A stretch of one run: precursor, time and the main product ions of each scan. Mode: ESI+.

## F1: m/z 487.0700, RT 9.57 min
109.047 396
117.996 416
147.108 437
187.114 770
237.121 396
244.048 437
302.901 500
303.194 541
303.214 375
305.153 375
306.185 999
320.971 375
329.115 437
351.296 479
359.211 375
359.225 396
364.246 521
365.147 416
369.906 375
376.328 521
383.196 458
400.168 375
406.176 396
428.255 375
429.207 416
454.249 416
455.362 541

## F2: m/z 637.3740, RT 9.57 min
138.914 514
210.112 542
221.138 742
284.149 542
288.143 657
337.228 542
353.933 571
371.250 856
383.221 599
394.898 514
397.133 599
426.096 685
435.130 657
437.108 571
438.680 999
439.274 514
439.337 885
447.950 514
467.106 628
580.285 628
583.208 685
595.530 514

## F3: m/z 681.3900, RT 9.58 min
201.029 327
203.076 654
303.192 345
317.288 363
339.156 327
360.209 327
375.187 327
393.871 745
395.162 363
404.313 363
421.225 545
435.278 327
465.218 999
470.361 436
488.256 600
517.039 400
545.270 436
547.303 418
551.230 745
565.152 363
572.709 490
591.486 327
620.327 381
623.313 381
640.013 327
643.251 454
662.660 327
677.696 363

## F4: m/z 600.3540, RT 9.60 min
133.090 116
159.046 83
184.067 162
266.103 97
283.176 116
300.917 93
302.891 83
355.206 111
362.173 301
421.216 93
421.239 93
422.795 88
431.113 83
437.141 83
437.340 97
462.247 116
469.259 97
487.177 83
515.030 83
522.237 93
531.283 88
542.319 120
543.145 116
560.310 102
563.834 139
564.399 130
579.025 167
600.361 999

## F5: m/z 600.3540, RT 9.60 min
111.047 583
137.082 555
157.029 666
163.102 999
177.121 694
188.184 611
203.142 583
235.157 749
243.946 638
255.150 500
335.116 721
337.099 500
350.216 777
380.263 555
383.217 721
399.091 500
399.186 694
459.199 583
459.296 888
460.258 638
477.234 694
477.913 916
480.294 638
481.135 500
511.305 527
520.152 860
554.165 971
586.052 583

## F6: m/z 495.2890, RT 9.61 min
95.087 634
107.086 365
110.113 576
133.083 384
158.967 365
188.067 365
222.088 423
240.898 403
263.061 884
319.098 384
323.167 403
337.161 365
366.275 423
385.215 884
390.738 384
390.981 384
392.967 634
393.031 384
394.293 442
399.260 384
414.939 384
427.179 403
427.211 788
431.355 461
441.354 999
455.353 480
478.234 384
478.409 403

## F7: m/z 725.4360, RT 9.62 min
159.137 281
256.917 453
317.187 312
367.152 312
394.325 328
407.094 312
420.208 312
427.200 281
600.035 312
600.984 312
603.982 312
637.380 359
641.301 453
665.446 312
682.275 484
684.951 312
698.307 375
707.459 375
710.878 999

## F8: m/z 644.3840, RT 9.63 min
89.060 322
305.154 356
315.200 728
319.929 474
341.179 305
388.120 508
421.199 999
443.176 305
454.800 458
484.123 373
546.958 745
561.278 356
563.314 305
565.402 576
568.815 424
599.224 305
609.390 305
609.963 508
629.351 610
633.023 305
641.383 322

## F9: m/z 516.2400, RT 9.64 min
101.059 219
117.054 260
123.036 187
155.107 250
170.080 198
177.023 208
212.088 239
212.108 312
224.939 291
225.105 229
227.143 219
234.148 302
239.092 187
277.083 187
306.133 187
307.127 208
315.180 229
319.181 208
321.255 999
324.999 239
347.138 187
355.166 260
371.159 187
411.215 187
434.794 229
475.257 250
489.353 198
499.294 219

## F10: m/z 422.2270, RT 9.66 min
89.060 127
113.068 137
139.084 113
141.095 110
207.118 288
221.134 124
235.149 249
239.143 285
249.124 230
249.139 122
250.125 125
253.130 117
253.166 131
254.167 143
263.147 403
267.129 133
267.140 505
268.145 115
277.114 274
277.128 145
281.155 999
282.159 184
295.130 354
295.155 172
295.167 117
309.147 254
309.159 401
341.178 562

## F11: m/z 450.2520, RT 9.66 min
95.087 999
107.969 436
144.074 381
169.095 745
175.145 363
189.040 509
191.061 363
201.164 418
203.119 618
204.892 381
204.984 636
205.123 672
211.142 636
215.108 454
221.094 400
225.144 363
241.035 436
241.155 363
249.122 799
311.009 436
321.196 436
323.323 381
339.274 599
369.121 436
373.957 381
377.222 472
409.266 381
431.652 454

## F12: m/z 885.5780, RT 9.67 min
137.088 21
173.116 20
189.094 31
291.053 24
463.086 22
516.910 54
521.819 22
552.293 36
582.432 19
593.648 27
629.092 25
642.354 19
646.670 39
726.212 20
737.116 19
750.298 31
766.962 22
770.839 36
792.734 27
794.056 22
803.980 22
843.308 35
845.175 23
846.302 19
866.985 19
868.524 39
885.579 999

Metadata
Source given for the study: cover crops
Preparation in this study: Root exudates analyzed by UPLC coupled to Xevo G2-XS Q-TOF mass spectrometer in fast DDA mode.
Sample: material: root exudate
Study: CoverCrop RootExudates LCMS/MS DDA
MassIVE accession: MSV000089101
